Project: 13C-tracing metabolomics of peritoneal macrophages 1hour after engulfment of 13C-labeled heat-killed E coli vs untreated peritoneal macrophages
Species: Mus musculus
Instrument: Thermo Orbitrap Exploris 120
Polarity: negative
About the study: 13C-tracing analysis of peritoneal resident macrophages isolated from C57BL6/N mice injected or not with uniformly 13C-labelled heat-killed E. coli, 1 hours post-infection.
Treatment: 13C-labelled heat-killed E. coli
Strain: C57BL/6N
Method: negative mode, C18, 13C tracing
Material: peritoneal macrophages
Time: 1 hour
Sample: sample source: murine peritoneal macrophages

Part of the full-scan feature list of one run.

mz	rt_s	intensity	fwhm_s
791.635	136	2.1e5	3
435.261	136	2.1e5	11
613.033	136	2.0e5	2
211.170	136	1.9e5	1
806.589	136	1.9e5	5
614.563	136	1.8e5	5
368.193	136	1.8e5	4
126.936	136	1.7e5	2
199.098	136	1.7e5	5
397.296	136	1.5e5	2
299.223	136	1.5e5	4
673.500	136	1.4e5	6
702.510	136	1.4e5	2
251.096	136	1.4e5	2
765.527	136	2.3e5	11
501.398	136	1.6e5	6
355.286	137	4.7e5	2
147.959	137	2.2e5	57
702.536	137	1.5e5	2
473.367	137	1.2e5	1
784.514	137	2.3e5	10
412.173	137	1.7e5	3
317.161	137	1.6e5	2
406.263	137	1.5e5	3
603.448	137	4.4e5	2
743.489	137	4.2e5	2
774.527	137	3.0e5	4
528.273	137	2.9e5	2
819.496	137	2.3e5	4
808.514	137	2.0e5	11
740.636	137	1.8e5	3
611.330	137	1.7e5	4
289.129	137	1.5e5	6
217.108	137	1.4e5	4
812.545	137	9.9e5	10
714.508	137	7.6e5	22
627.539	137	7.2e5	1
491.360	137	6.8e5	2
233.155	137	6.2e5	1
471.264	137	4.5e5	19
284.268	137	3.9e5	15
413.291	137	2.6e5	11
143.035	137	2.0e5	4
393.312	137	1.6e5	6
299.259	138	7.7e5	2
533.352	138	7.7e5	42
774.546	138	6.2e5	15
429.214	138	5.9e5	8
748.483	138	3.1e5	5
752.551	138	2.3e5	2
832.514	138	2.2e5	2
466.310	138	2.0e5	8
526.203	138	1.8e5	5
425.328	138	1.7e5	5
203.093	138	1.7e5	4
84.009	138	1.4e5	3
166.994	138	8.4e5	50
716.524	138	6.6e5	22
904.538	138	2.7e5	11
596.348	138	1.7e5	6
409.262	138	1.3e5	2
734.498	138	1.3e5	3
741.527	138	3.8e5	4
677.449	138	2.5e5	2
87.617	138	2.2e5	13
821.566	138	2.1e5	5
112.955	138	1.6e5	3
765.549	138	1.6e5	6
148.953	138	1.6e5	2
815.564	138	1.5e5	3
242.176	138	1.2e5	2
505.375	138	9.6e5	2
743.543	138	4.0e5	26
469.292	138	3.1e5	11
327.191	138	2.5e5	5
849.597	138	2.5e5	16
751.548	139	6.2e5	38
285.244	139	6.2e5	4
792.555	139	5.0e5	5
423.074	139	4.5e5	1
166.040	139	4.3e5	1
736.529	139	2.1e5	8
763.540	139	1.6e5	3
79.957	139	6.3e5	2
143.902	139	6.2e5	20
793.503	139	5.9e5	2
149.010	139	3.9e5	1
167.038	139	3.5e5	1
283.228	139	5.1e5	2
764.524	139	4.1e5	15
732.482	139	1.9e5	6
777.564	139	1.7e5	4
465.272	139	1.6e5	4
473.367	139	1.6e5	2
243.197	139	1.3e5	2
758.498	139	2.8e5	7
674.485	139	1.8e5	5
275.055	139	1.4e5	1
825.539	140	9.5e5	2
845.534	140	8.9e5	3
